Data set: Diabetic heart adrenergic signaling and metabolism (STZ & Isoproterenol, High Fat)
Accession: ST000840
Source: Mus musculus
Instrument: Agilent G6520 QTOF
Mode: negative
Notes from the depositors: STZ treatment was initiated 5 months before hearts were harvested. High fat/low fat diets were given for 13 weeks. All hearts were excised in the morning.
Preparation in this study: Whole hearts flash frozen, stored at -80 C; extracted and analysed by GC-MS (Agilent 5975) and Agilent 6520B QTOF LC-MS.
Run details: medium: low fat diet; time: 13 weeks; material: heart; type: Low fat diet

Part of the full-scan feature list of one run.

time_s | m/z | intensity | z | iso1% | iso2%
475 | 165.050 | 1.2e3 | - | - | -
475 | 724.486 | 1.1e3 | - | - | -
475 | 374.169 | 9.7e2 | - | - | -
475 | 801.533 | 8.9e2 | - | - | -
475 | 829.544 | 7.8e2 | - | - | -
476 | 173.114 | 2.9e3 | 1 | 18 | -
476 | 303.229 | 1.9e3 | 1 | 30 | -
476 | 572.282 | 1.2e3 | - | - | -
476 | 465.143 | 1.1e3 | - | - | -
476 | 838.540 | 9.5e2 | 1 | 52 | -
476 | 854.550 | 8.8e2 | 1 | 58 | -
477 | 802.541 | 1.4e3 | - | - | -
477 | 442.127 | 1.2e3 | - | - | -
477 | 882.515 | 1.1e3 | - | - | -
477 | 122.965 | 9.4e2 | - | - | -
477 | 751.517 | 9.2e2 | - | - | -
477 | 540.132 | 8.5e2 | - | - | -
478 | 840.544 | 1.7e3 | - | - | -
478 | 600.223 | 1.2e3 | - | - | -
478 | 761.512 | 9.7e2 | - | - | -
479 | 575.472 | 1.9e3 | - | - | -
479 | 120.039 | 1.6e3 | - | - | -
479 | 541.130 | 1.4e3 | 1 | 25 | -
479 | 872.532 | 1.4e3 | - | - | -
479 | 851.567 | 1.1e3 | - | - | -
479 | 738.490 | 8.2e2 | - | - | -
480 | 571.279 | 3.1e3 | - | - | -
480 | 134.058 | 1.5e3 | - | - | -
480 | 164.031 | 8.5e2 | - | - | -
481 | 824.539 | 2.0e3 | - | - | -
481 | 136.005 | 9.0e2 | - | - | -
482 | 537.498 | 2.8e3 | 1 | 23 | -
482 | 871.528 | 2.0e3 | - | - | -
482 | 777.534 | 1.2e3 | - | - | -
482 | 806.540 | 1.2e3 | - | - | -
482 | 847.577 | 1.1e3 | - | - | -
482 | 780.533 | 8.0e2 | - | - | -
483 | 154.944 | 1.7e3 | - | - | -
483 | 806.528 | 1.4e3 | - | - | -
483 | 359.114 | 9.1e2 | - | - | -
